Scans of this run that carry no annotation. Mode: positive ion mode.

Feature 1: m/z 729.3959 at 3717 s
strong (>30%): 712.315 711.666 353.372 334.295
medium (5-30%): 713.192 710.953 686.658 669.770 606.470 580.805 455.541 395.420 391.663 390.292 389.336 370.665 351.423 344.007 343.036 342.012 336.167 335.326 311.148 238.203 235.074 225.106 208.995 195.103
weak (<5%): 670.725 641.449 631.512 496.435 366.045 333.247 180.950 166.047

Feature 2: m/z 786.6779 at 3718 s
strong (>30%): 624.596 183.966
medium (5-30%): 743.509 727.532 645.617
weak (<5%): 768.751 744.420 726.349 715.514 663.550 642.596 617.551 615.607 606.664 603.535 602.540 601.718 579.660 577.632 484.504 184.985

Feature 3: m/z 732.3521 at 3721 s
strong (>30%): 732.353 184.073
medium (5-30%): 369.335 341.304 313.273
weak (<5%): 533.353 520.553 468.189 453.006 418.819 364.343 361.333 321.092 264.946 237.277 183.829 163.204 136.944

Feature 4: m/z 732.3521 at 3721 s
strong (>30%): 420.323 392.308 364.245
medium (5-30%): 714.607 591.658 393.422 369.427 341.294 313.294 183.995
weak (<5%): 715.382 713.656 634.648 294.335

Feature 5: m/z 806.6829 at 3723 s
strong (>30%): 644.656 626.641 264.249
medium (5-30%): 628.654
weak (<5%): 627.730 614.666 380.438 278.350

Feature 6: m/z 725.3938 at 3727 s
strong (>30%): 708.281 351.303
medium (5-30%): 339.947 333.392
weak (<5%): 706.674 251.250 237.259 235.273

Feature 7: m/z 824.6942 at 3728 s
strong (>30%): 824.690 806.670 765.657
medium (5-30%): 764.858 683.624 662.610 644.603 643.873
weak (<5%): 805.881 804.591 781.627 779.770 768.102 726.499 717.547 701.564 681.825 660.719 646.661 645.398 642.735 641.639 639.644 633.283 615.812 612.709 532.111 500.461 486.574 408.469 367.384 310.133 307.194 263.322 248.286

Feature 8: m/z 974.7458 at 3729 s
strong (>30%): 956.792 632.683
medium (5-30%): 794.523 650.866 614.693 424.285
weak (<5%): 957.779 950.668 938.251 934.100 921.028 917.062 829.513 812.880 811.333 803.961 786.387 745.942 743.923 719.658 718.104 713.799 691.554 667.372 651.753 640.611 619.501 618.713 609.664 600.943 391.318 387.224 364.186 363.089 358.272 266.735

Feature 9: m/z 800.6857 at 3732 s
strong (>30%): 782.711
medium (5-30%): 659.626 620.746 184.059
weak (<5%): 783.732 780.720 757.513 756.606 741.604 740.732 660.389 638.729 619.781 615.425

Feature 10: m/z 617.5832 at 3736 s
strong (>30%): 599.595 307.242
medium (5-30%): 600.663 351.275 333.272 327.344 310.298 309.376 305.275 289.248 279.153 265.310 264.294
weak (<5%): 581.615 487.776 483.439 427.925 361.404 339.330 337.364 335.276 334.310 323.239 321.251 311.311 293.250 287.217 282.244 263.196 247.173 221.183 213.119 193.088 179.108 163.193 137.075

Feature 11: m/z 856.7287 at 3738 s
strong (>30%): 797.342 769.459 184.014
medium (5-30%): 838.813 828.704 822.661 820.912 809.703 795.730 770.326 768.775 759.925 758.762 715.528 683.685 676.685 674.609 646.371 639.344 618.415 594.681 561.594 515.093 497.943
weak (<5%): 837.743 780.854 671.323 610.519 399.698

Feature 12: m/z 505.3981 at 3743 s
strong (>30%): 299.254 127.111 110.007 108.044 95.086

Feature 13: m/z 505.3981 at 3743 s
strong (>30%): 499.075 487.410 469.680 463.390 445.135 107.087
medium (5-30%): 488.397 449.171 407.463 389.371 317.101

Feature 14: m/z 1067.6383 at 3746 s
strong (>30%): 899.454 843.391 787.330
medium (5-30%): 955.521 731.265 417.288
weak (<5%): 879.877 786.375 536.835 377.448 308.079 175.031 159.016 155.835 145.948 104.924

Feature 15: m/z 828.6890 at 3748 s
strong (>30%): 184.073
medium (5-30%): 167.979
weak (<5%): 746.957 712.968 691.174 662.045 487.713 317.059 172.014

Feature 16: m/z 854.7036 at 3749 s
strong (>30%): 824.914 811.640 808.566 795.544 756.534
medium (5-30%): 837.855 836.413 826.258 820.965 820.229 817.784 794.226 751.452 669.539 407.263 184.222

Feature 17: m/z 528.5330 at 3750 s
strong (>30%): 511.695 430.486 340.387 272.967 251.188 163.159 149.017
medium (5-30%): 510.195 492.479 429.092 420.268 390.264 374.275 370.176 345.309 343.298 332.197 283.222 233.095 194.065 121.097

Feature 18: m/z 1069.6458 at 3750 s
strong (>30%): 901.458 845.397 844.397 789.337 788.333
medium (5-30%): 957.524 900.458 843.397 812.695 787.340 733.273 732.269 191.132
weak (<5%): 714.229 689.050 684.936 639.242 601.773 556.456 527.704 512.471 473.134 454.140 402.835 393.154 376.113 189.044 189.037 156.096

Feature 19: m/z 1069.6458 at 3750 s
strong (>30%): 1013.583
medium (5-30%): 1014.346 1012.590 957.538
weak (<5%): 956.593

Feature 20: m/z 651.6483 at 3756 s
strong (>30%): 594.630
medium (5-30%): 634.710 593.810 342.336
weak (<5%): 651.645 635.500 633.696 632.684 622.714 616.650 589.434 353.275 341.416 265.296 218.963

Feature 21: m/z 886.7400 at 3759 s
strong (>30%): 630.619 264.268
medium (5-30%): 648.627 632.630 618.616 282.279 252.268
weak (<5%): 833.253 725.797 544.912 422.927 384.383 375.872 305.887 278.028 221.746 175.033 162.119 147.820 138.833 134.870 109.101

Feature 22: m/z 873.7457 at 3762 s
strong (>30%): 184.073
medium (5-30%): 186.077 185.077
weak (<5%): 649.603 187.081 125.000

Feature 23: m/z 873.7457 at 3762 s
strong (>30%): 873.737
medium (5-30%): 507.211 506.349
weak (<5%): 855.615 846.531 843.608 836.866 803.090 798.752 771.674 754.677 753.515 693.686 683.663 635.935 533.193 525.535 508.023 488.298 467.366 466.331 430.386 397.254 272.733 263.006 245.063 186.033 184.842 184.038

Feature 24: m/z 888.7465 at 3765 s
strong (>30%): 812.795
medium (5-30%): 871.765 851.737 830.779 811.988 675.627 650.722
weak (<5%): 870.863 870.238 844.081 843.010 831.405 829.015 813.708 810.804 786.461 747.781 700.692 682.047 668.723 667.637 656.457 649.650 633.693 632.523 605.542 604.403 498.218 406.472

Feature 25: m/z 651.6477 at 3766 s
strong (>30%): 633.685
medium (5-30%): 631.637 621.832 385.395 341.263 265.291
weak (<5%): 620.534 386.378 383.108 369.361 342.223 325.332 303.349 283.208 266.213 264.172 253.232 241.179 237.230 213.178 201.215 199.141 197.190 173.091 157.113 153.020 143.147

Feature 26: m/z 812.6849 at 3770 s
strong (>30%): 650.638 632.634 631.715
medium (5-30%): 649.695 634.641 630.702 620.660
weak (<5%): 794.684 648.639 633.581 619.693 385.436 265.235 264.181

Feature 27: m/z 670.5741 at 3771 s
strong (>30%): 653.624 530.978 468.195 407.183 342.890 341.013 229.775 184.073 183.993 166.951 120.891 116.089 98.108

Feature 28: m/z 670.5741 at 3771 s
strong (>30%): 653.683 625.947 573.514
medium (5-30%): 666.159 654.418 640.509 635.625 626.692 615.477 611.646 608.506 607.590 588.543 574.745 530.492 525.373 500.541 497.317 471.036 457.364 455.161 435.393 423.393 415.319 401.494 387.045 385.264 373.203 366.437 365.357 333.271 330.293 310.201 306.266 207.991 163.147

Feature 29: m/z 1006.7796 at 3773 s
strong (>30%): 989.736 988.739 964.667 951.597 946.743 844.670 724.641 723.491 698.389 627.407 592.417 577.386 429.289 403.356 400.346 282.270
medium (5-30%): 970.714 943.822 937.361 931.112 919.141 839.700 790.584 774.503 725.586 703.855 699.498 694.771 600.633 431.449 430.315 402.284 398.343 396.450 373.289 255.017

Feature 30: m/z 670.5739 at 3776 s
strong (>30%): 654.599 653.746 652.711 588.564
medium (5-30%): 637.547 634.581 629.149 625.687 615.756 614.401 613.520 607.600 606.716 595.774 574.331 573.617 565.612 562.887 551.463 541.400 531.532 530.488 495.258 469.737 452.267 443.472 388.278 385.397 351.146 341.312 329.313 171.111
weak (<5%): 611.290 582.550 381.299 330.393

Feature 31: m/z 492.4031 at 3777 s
strong (>30%): 474.486 437.416 419.350 418.223 126.055
medium (5-30%): 447.311 434.329 389.660 345.342 342.195 307.765 237.103

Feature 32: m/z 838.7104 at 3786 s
strong (>30%): 655.622 291.287 290.284 184.073
medium (5-30%): 779.615 773.536 761.507 697.572 681.624 654.607 653.545 292.290 279.285 278.286 207.998 146.982 104.925
weak (<5%): 681.773 295.314

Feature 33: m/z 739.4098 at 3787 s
strong (>30%): 722.243 365.307
medium (5-30%): 347.413 340.020
weak (<5%): 722.988 720.763 704.565 697.797 694.033 681.605 667.872 665.578 653.670 652.685 651.360 641.702 617.866 606.666 451.555 441.181 418.191 366.290 363.384 354.431 291.364 153.133

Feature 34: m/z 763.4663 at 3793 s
strong (>30%): 746.432 407.336 389.368 183.945
medium (5-30%): 745.583 322.012 185.035
weak (<5%): 744.410 719.227 717.708 622.582 621.617 578.480 507.850 424.653 408.300 305.297 293.298 291.333 277.218 263.211 223.208 185.929

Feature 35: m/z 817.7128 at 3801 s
strong (>30%): 184.022
medium (5-30%): 799.659
weak (<5%): 803.287 800.827 774.740 760.123 677.705 654.676 631.493 578.598 533.420 521.415 515.438 411.182 241.150 184.923

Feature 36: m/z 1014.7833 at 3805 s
strong (>30%): 996.747 978.895 958.611 954.953 733.486 635.610 607.693 282.296
medium (5-30%): 973.894 969.198 957.655 955.678 953.163 927.442 900.979 888.412 869.067 852.653 834.718 786.661 765.569 760.650 758.770 746.643 732.581 705.621 658.480 654.418 652.615 630.702 624.141 545.460 409.061 404.274 402.326 367.197

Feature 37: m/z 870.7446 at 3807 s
strong (>30%): 812.659 794.685 183.942
medium (5-30%): 650.681 632.727
weak (<5%): 870.739 813.514 807.534 614.667 608.633

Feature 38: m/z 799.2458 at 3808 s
strong (>30%): 636.762 634.661 618.642 617.763 616.679 266.201 264.275
medium (5-30%): 781.790 740.601 635.725 633.781 620.706 619.790 615.634 614.821 267.250
weak (<5%): 780.808 770.633 755.623 741.761 674.548 657.739 637.649 632.787 627.703 621.723 606.738 605.869 604.641 547.506 505.297 371.392 370.347 269.324 268.225 254.208

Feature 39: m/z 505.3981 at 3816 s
strong (>30%): 487.555 451.286 449.434 341.325
medium (5-30%): 492.234 469.383 462.730 448.735 446.327 415.472 361.285 345.715 337.124 235.242 193.072 169.017 151.194
weak (<5%): 159.074

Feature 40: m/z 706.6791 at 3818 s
strong (>30%): 184.073
medium (5-30%): 580.359 579.361 466.483 454.219 392.173 367.747 264.268 257.196
weak (<5%): 354.236 255.053 135.021 110.150 106.138 101.032

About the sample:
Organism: Mus musculus
MS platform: LTQ Orbitrap Velos
Preparation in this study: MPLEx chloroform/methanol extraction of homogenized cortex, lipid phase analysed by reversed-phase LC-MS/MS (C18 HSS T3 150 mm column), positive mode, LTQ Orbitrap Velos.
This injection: strain: C57BL/6J; treatment: wild-type West Nile virus; material: brain cortex; extract: MPLEx chloroform/methanol, lipid phase; time: 6 days; method: LC-MS/MS lipidomics, positive mode, C18 150 mm
Study: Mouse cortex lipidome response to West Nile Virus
